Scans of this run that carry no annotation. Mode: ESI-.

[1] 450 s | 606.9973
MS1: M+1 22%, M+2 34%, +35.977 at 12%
126.905 [100]

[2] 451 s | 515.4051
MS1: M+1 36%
126.905 [79];
159.116 [50];
201.125 [56];
441.369 [100];
442.379 [23]

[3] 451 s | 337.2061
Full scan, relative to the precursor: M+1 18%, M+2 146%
291.194 [12];
337.206 [100]

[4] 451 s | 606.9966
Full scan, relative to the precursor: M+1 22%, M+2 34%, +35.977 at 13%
126.905 [100]

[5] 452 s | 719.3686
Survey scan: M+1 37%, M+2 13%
126.905 [100];
719.367 [71]

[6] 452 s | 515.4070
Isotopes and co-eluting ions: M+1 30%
126.906 [34];
159.113 [38];
201.124 [81];
441.367 [100];
442.374 [27]

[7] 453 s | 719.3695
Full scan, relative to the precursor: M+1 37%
116.926 [16];
126.905 [100];
719.372 [92]

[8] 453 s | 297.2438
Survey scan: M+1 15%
253.253 [18];
297.244 [100]

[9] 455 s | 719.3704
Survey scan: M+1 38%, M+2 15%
126.906 [62];
719.370 [100]

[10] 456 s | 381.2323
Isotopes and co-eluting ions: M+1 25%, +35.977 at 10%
381.233 [100]

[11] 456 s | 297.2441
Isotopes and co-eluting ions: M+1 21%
197.143 [14];
297.242 [100]

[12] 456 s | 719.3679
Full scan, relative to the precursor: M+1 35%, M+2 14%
126.905 [100];
719.370 [94]

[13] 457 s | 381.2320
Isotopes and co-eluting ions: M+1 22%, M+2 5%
126.906 [19];
381.233 [100]

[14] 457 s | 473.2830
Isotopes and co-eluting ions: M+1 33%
126.904 [64];
359.166 [18];
473.284 [100]

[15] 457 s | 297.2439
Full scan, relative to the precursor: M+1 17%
297.245 [100]

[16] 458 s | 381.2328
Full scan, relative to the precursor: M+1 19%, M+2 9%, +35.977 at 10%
126.904 [63];
304.389 [17];
381.235 [100]

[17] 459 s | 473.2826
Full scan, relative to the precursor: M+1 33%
126.908 [26];
473.283 [100]

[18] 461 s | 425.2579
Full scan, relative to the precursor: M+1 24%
126.905 [58];
425.260 [100]

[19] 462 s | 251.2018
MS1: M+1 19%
251.202 [100]

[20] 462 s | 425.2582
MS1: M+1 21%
126.906 [31];
425.258 [100]

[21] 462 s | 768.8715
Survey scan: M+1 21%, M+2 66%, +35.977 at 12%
126.905 [100];
288.773 [4];
288.780 [6];
359.056 [2]

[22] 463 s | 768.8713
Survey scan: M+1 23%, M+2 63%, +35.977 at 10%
126.905 [100];
288.779 [4]

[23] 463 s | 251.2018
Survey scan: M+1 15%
251.200 [100]

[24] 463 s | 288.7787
288.225 [100]

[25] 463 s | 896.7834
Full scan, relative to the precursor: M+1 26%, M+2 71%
126.905 [100];
288.779 [17];
290.776 [2];
606.994 [3]

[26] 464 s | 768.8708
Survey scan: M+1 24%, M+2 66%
126.905 [100];
288.779 [6]

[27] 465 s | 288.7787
287.224 [100]

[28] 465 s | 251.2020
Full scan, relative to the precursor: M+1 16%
122.968 [18];
251.203 [100]

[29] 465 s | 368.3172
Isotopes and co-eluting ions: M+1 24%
130.088 [100];
131.090 [23];
324.328 [32];
368.313 [72]

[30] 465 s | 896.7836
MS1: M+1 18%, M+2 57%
126.905 [100];
288.779 [12];
290.778 [3]

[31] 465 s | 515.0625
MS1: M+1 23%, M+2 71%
126.906 [100]

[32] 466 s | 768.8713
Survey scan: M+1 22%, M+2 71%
126.905 [100];
288.779 [5]

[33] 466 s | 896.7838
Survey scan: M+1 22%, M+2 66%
126.905 [100];
126.951 [2];
288.780 [8];
607.006 [2]

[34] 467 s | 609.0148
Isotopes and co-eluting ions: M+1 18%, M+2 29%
126.905 [100]

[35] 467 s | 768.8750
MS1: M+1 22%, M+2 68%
102.779 [1];
126.905 [100];
288.780 [5]

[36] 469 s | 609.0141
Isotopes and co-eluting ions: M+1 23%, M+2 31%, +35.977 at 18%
126.905 [100]

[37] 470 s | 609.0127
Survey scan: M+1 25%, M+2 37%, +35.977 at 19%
126.905 [100]

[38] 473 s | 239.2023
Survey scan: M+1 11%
221.067 [22];
239.202 [100]

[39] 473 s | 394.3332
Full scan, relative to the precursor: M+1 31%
126.905 [27];
130.088 [100];
394.336 [97]

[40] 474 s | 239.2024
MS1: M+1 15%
239.202 [100]

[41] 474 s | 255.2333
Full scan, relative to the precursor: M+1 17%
255.234 [100]

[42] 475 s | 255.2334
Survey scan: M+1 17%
255.232 [100]

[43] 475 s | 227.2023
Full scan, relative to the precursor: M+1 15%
190.194 [100]

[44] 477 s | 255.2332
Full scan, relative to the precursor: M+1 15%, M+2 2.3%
255.233 [100]

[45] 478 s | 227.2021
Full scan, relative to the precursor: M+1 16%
227.202 [100]

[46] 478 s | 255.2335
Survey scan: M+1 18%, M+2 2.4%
255.233 [100]

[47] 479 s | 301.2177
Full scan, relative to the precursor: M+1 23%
255.233 [100]

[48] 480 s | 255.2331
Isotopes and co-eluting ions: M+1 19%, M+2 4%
193.816 [9];
255.232 [100]

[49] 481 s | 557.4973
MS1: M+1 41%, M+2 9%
126.895 [1];
126.905 [2];
227.202 [100];
228.206 [10]

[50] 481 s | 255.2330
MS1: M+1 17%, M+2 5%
255.233 [100]

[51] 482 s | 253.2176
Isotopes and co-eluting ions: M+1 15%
108.993 [100]

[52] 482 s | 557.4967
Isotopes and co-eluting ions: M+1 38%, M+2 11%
126.906 [6];
227.202 [100];
228.205 [11]

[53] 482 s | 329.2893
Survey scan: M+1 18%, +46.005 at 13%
311.277 [11];
313.261 [10];
329.289 [100]

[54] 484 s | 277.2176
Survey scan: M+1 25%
277.217 [100]

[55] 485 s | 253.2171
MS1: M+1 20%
183.135 [100]

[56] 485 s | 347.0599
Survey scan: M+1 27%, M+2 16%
347.059 [100]

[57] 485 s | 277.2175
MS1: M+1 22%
277.216 [100]

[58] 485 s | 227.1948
209.192 [100]

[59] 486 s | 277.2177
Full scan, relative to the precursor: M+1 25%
277.215 [100]

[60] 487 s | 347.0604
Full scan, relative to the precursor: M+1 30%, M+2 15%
126.905 [100];
347.062 [97]

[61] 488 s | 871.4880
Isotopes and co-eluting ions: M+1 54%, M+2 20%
126.905 [61];
871.484 [100]

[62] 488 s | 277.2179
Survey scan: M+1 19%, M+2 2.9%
277.219 [100]

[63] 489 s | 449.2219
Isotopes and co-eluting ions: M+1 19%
126.905 [100]

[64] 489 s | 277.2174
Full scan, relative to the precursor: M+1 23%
277.216 [100]

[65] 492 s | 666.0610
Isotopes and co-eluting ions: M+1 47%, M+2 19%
126.906 [49];
186.601 [14];
666.062 [100]

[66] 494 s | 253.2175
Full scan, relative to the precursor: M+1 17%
140.750 [4];
253.217 [100]

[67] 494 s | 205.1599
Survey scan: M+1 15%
205.077 [3];
205.159 [100];
205.185 [3]

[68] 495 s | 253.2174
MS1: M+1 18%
253.197 [2];
253.218 [100]

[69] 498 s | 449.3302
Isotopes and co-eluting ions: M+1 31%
433.263 [21];
449.329 [100]

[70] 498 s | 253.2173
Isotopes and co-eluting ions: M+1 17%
252.504 [1];
253.148 [1];
253.218 [100]

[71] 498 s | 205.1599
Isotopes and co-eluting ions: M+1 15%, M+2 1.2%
189.130 [1];
205.160 [100]

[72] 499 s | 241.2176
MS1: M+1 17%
241.217 [100]

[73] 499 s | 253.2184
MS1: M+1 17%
253.218 [100]

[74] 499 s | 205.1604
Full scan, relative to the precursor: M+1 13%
189.131 [3];
205.160 [100]

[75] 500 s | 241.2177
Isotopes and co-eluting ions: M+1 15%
112.985 [9];
241.219 [100]

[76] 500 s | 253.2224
253.196 [2];
253.218 [100]

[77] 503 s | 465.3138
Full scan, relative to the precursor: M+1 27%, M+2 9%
126.904 [19];
338.745 [10];
388.993 [9];
389.255 [39];
407.266 [100];
465.311 [57]

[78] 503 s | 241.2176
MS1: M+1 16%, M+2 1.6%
241.218 [100]

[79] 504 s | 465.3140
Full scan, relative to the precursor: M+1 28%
126.904 [20];
389.252 [39];
407.264 [82];
465.313 [100]

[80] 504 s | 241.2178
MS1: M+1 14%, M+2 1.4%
241.217 [100]

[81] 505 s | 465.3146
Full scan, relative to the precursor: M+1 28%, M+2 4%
389.253 [17];
405.286 [13];
407.266 [68];
465.313 [100]

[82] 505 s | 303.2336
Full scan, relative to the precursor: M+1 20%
142.124 [39];
219.087 [92];
259.247 [50];
289.163 [43];
303.236 [100]

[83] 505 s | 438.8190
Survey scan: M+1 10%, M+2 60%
126.905 [100]

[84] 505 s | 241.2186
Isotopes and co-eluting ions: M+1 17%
241.218 [100]

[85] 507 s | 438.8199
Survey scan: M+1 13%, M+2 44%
126.905 [100]

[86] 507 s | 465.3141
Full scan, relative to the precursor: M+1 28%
126.904 [12];
303.235 [14];
389.255 [24];
407.269 [75];
408.259 [8];
465.314 [100]

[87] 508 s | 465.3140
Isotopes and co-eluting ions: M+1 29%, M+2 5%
303.232 [13];
389.225 [16];
389.253 [38];
391.242 [9];
405.281 [15];
407.265 [84];
408.268 [19];
465.311 [100]

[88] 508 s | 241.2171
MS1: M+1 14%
223.208 [7];
241.218 [100]

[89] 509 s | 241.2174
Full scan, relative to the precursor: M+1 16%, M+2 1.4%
223.205 [3];
241.218 [100]

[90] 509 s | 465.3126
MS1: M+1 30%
303.232 [11];
309.281 [11];
389.256 [16];
407.265 [100];
463.282 [20];
465.314 [92]

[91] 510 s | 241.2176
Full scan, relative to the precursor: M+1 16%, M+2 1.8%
241.218 [100]

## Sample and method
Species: Asparagopsis taxiformis
MS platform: Bruker timsTOF
Study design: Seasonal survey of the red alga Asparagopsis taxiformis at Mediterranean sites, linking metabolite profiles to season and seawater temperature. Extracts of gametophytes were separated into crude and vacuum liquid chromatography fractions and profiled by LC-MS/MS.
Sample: time: Winter; extract: crude extract; material: gametophyte thalli; sampling year: 2021; site: Bat galim
Dataset: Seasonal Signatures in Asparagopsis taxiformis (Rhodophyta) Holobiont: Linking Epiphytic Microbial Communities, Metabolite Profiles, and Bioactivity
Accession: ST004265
